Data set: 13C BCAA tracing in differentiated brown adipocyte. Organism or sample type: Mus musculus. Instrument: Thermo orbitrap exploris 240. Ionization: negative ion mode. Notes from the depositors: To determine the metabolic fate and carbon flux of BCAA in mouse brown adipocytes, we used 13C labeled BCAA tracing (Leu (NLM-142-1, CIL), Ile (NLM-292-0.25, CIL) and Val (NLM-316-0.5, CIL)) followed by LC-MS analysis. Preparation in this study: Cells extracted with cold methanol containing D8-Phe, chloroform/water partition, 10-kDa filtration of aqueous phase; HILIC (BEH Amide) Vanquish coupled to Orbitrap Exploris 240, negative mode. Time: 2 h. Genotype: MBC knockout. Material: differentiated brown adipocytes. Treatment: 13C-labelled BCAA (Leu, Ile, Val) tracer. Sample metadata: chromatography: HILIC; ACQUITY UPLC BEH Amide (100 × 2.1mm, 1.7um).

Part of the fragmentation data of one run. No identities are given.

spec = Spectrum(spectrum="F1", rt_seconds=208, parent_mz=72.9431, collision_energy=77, mz=[44.9982, 50.2612, 53.2316, 72.9432], h=[146, 22, 29, 1000])

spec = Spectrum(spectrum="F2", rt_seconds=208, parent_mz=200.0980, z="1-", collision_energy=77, mz=[59.0139, 70.9463, 72.9432, 74.9402, 94.9254, 97.0408, 162.8391], h=[458, 692, 894, 993, 591, 1000, 766])

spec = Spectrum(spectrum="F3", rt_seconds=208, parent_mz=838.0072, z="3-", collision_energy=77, mz=[193.9790, 195.9760, 197.9729, 248.9796, 301.9827, 302.9811, 303.9796, 328.4842, 329.4828, 330.4811, 331.4798, 354.9848, 355.9833, 356.9817, 382.4857, 407.9882, 408.9861, 409.3200, 409.9854, 410.6510, 410.9834, 427.6537, 428.3211, 436.4881, 437.4860, 462.9884, 463.9870, 464.9862, 488.4916, 489.4904, 490.4883, 491.4867, 515.9919, 516.9899, 517.9886, 543.4932], h=[642, 894, 416, 356, 717, 496, 644, 835, 1000, 917, 495, 440, 488, 570, 324, 357, 426, 458, 1000, 352, 395, 368, 302, 338, 303, 770, 489, 558, 387, 522, 638, 471, 628, 418, 582, 392])

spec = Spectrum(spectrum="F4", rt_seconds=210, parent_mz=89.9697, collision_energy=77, mz=[43.0666, 72.9433], h=[323, 1000])

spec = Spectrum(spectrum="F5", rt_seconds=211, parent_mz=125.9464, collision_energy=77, mz=[41.0146, 41.9986, 55.0303, 57.0090, 62.0266, 68.0234, 70.9462, 72.9432, 95.9523], h=[293, 327, 180, 101, 136, 145, 541, 1000, 141])

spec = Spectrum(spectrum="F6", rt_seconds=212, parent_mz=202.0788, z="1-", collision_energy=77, mz=[52.0651, 59.0140, 94.9252, 170.1609], h=[479, 497, 1000, 508])

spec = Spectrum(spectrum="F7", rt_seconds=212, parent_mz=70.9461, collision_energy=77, mz=[40.8215, 41.0032, 47.9638, 49.6789, 60.7716, 63.3407, 70.9461], h=[31, 72, 34, 32, 35, 31, 1000])

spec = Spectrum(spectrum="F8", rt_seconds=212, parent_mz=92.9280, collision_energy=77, mz=[57.9803, 65.0147, 92.9280], h=[13, 21, 1000])

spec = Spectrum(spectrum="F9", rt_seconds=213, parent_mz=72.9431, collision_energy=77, mz=[44.9982, 46.8673, 48.2849, 52.6030, 60.5960, 60.7769, 65.7908, 68.3510, 72.9432], h=[322, 53, 54, 65, 47, 51, 47, 45, 1000])

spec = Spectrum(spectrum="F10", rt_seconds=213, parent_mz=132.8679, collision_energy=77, mz=[47.9385, 65.0082, 107.0364, 109.0558, 113.9805, 129.8540, 132.8680], h=[7, 7, 10, 8, 8, 7, 1000])

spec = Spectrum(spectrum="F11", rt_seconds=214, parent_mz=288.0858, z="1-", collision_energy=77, mz=[61.9883, 100.8937, 150.0337, 233.9247], h=[1000, 134, 138, 178])

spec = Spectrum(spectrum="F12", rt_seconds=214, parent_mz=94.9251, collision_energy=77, mz=[94.9251, 94.9655, 94.9808, 94.9951, 95.0250], h=[1000, 56, 84, 103, 155])

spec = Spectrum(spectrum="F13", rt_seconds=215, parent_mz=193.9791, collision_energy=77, mz=[70.9461, 85.0409, 87.9727, 126.8952, 139.0512, 161.0069, 166.0630], h=[1000, 77, 342, 39, 39, 38, 56])

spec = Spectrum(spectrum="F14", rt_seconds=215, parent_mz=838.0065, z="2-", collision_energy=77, mz=[193.9791, 195.9761, 197.9731, 248.9797, 250.9761, 301.9824, 302.9807, 303.9799, 328.4841, 329.4830, 330.4815, 331.4801, 354.9848, 355.9831, 356.9820, 407.9876, 408.9878, 409.9855, 411.9826, 436.4872, 437.4853, 460.9923, 461.9897, 462.9890, 463.9862, 464.9865, 488.4920, 489.4904, 490.4894, 491.4886, 498.3239, 498.9912, 499.6558, 515.9921, 516.9902, 517.9890], h=[692, 1000, 523, 385, 289, 764, 544, 661, 562, 938, 747, 343, 422, 449, 545, 496, 279, 709, 352, 564, 359, 346, 296, 838, 554, 613, 286, 764, 593, 378, 272, 397, 269, 564, 385, 444])

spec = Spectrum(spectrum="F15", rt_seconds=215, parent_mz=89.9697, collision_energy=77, mz=[41.9767, 44.0224, 72.9434], h=[369, 1000, 485])

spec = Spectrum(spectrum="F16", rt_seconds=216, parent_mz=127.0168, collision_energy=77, mz=[41.9986, 48.0005, 55.0191, 127.0153], h=[1000, 133, 154, 453])

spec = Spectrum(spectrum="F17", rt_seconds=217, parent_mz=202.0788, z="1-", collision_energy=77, mz=[59.0140, 117.9816, 126.1370, 128.1359, 194.9957], h=[1000, 857, 960, 826, 811])

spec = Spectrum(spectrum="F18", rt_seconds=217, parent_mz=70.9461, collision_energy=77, mz=[41.0033, 41.5110, 42.7619, 43.2257, 53.0033, 53.5948, 70.9462], h=[105, 44, 42, 36, 40, 41, 1000])

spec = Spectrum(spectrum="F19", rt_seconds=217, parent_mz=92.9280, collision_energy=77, mz=[46.0627, 60.9009, 67.0721, 90.9873, 92.9281], h=[23, 24, 25, 25, 1000])

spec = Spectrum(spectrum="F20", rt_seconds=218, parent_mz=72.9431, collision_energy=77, mz=[41.4844, 42.7152, 44.9982, 46.8386, 58.8001, 62.5735, 69.9997, 72.9432], h=[56, 58, 355, 57, 53, 69, 62, 1000])

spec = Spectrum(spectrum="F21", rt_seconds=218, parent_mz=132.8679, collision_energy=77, mz=[44.9983, 92.0257, 107.0364, 132.8680], h=[8, 9, 16, 1000])

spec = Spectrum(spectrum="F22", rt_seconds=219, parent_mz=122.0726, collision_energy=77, mz=[43.0100, 61.0206, 61.9884, 79.9574, 122.0726], h=[49, 1000, 101, 16, 386])

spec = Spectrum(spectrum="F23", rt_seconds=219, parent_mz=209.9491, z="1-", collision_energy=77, mz=[61.9884, 152.0024, 209.9491], h=[1000, 11, 287])

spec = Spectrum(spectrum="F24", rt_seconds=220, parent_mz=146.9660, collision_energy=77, mz=[45.9935, 61.9884, 146.9661], h=[32, 1000, 16])

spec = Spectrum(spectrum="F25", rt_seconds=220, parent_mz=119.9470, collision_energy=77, mz=[45.9934, 61.0206, 61.9884, 79.9575, 119.9471], h=[32, 15, 1000, 34, 63])

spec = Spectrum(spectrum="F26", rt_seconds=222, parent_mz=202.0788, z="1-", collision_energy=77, mz=[59.0139, 60.0172, 61.9885, 142.8302, 159.0334, 174.1461], h=[1000, 73, 164, 64, 89, 70])

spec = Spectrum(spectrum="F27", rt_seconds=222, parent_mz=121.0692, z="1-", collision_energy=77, mz=[43.0100, 60.0172, 61.0206, 61.9884, 121.0693], h=[51, 87, 1000, 93, 69])

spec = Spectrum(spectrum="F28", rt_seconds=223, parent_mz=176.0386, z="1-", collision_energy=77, mz=[41.0033, 57.0347, 59.0140, 61.9884, 67.0105, 71.0138, 72.9932, 75.0090, 76.9355, 85.0297, 87.0088, 89.0245, 97.8980, 99.0089, 129.0042, 129.0196, 144.0944, 157.0803, 168.0675], h=[193, 640, 573, 245, 156, 1000, 178, 433, 145, 547, 265, 417, 135, 597, 149, 447, 150, 163, 156])

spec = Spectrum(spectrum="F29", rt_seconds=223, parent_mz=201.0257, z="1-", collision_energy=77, mz=[57.0240, 59.0139, 61.9884, 106.9822, 116.9290, 118.8952, 133.1159, 135.9454, 157.0356, 157.0771, 159.0154, 196.1776, 201.0256], h=[10, 1000, 148, 12, 19, 11, 10, 17, 53, 17, 27, 11, 117])

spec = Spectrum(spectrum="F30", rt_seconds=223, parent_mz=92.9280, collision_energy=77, mz=[45.8743, 45.8910, 47.2571, 65.0146, 69.7023, 73.1123, 92.9281], h=[41, 50, 41, 78, 43, 49, 1000])

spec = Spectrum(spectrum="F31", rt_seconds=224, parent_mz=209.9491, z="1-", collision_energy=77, mz=[61.9884, 79.9574, 124.0076, 136.0076, 209.9491], h=[1000, 16, 17, 20, 241])

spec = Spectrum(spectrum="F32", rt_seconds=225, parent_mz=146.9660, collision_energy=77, mz=[45.9935, 61.9884, 146.9662], h=[31, 1000, 12])

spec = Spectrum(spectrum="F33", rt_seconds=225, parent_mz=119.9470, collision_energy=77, mz=[45.9935, 61.9884, 77.9698, 79.9574, 119.9471], h=[28, 1000, 11, 46, 63])

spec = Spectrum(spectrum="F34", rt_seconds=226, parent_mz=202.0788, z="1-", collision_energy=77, mz=[55.0108, 59.0139, 61.9885, 65.0802, 144.8702], h=[58, 1000, 93, 66, 166])

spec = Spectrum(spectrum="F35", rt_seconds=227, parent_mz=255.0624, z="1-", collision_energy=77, mz=[61.9884, 130.9804, 131.9332, 136.1077, 138.9753, 153.0557, 154.9480, 181.0513, 194.9274, 209.9928, 210.2185, 219.8458, 225.0785, 237.0787], h=[1000, 120, 131, 204, 125, 113, 231, 310, 146, 149, 127, 522, 147, 357])

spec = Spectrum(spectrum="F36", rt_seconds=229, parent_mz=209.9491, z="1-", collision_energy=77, mz=[61.9884, 209.9491], h=[1000, 256])

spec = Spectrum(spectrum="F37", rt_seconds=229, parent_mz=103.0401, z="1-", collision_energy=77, mz=[57.0346, 58.0380, 59.0139, 72.0864, 73.0298, 103.0402], h=[502, 120, 248, 48, 61, 1000])

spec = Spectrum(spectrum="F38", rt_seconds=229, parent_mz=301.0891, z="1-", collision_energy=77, mz=[51.3136, 51.6183, 52.8853, 58.6666, 58.8461, 61.9884, 67.0226, 84.1815, 112.6022, 211.7250, 216.9325, 275.6326], h=[56, 47, 48, 50, 51, 1000, 51, 54, 44, 43, 53, 48])

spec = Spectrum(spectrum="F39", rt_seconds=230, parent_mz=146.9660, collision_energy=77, mz=[45.9934, 61.9884, 146.9660], h=[33, 1000, 19])

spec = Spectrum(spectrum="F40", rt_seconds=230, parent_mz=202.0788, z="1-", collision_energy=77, mz=[58.9394, 59.0139, 60.0172, 61.9884, 74.0378, 168.8618], h=[51, 1000, 52, 222, 46, 46])
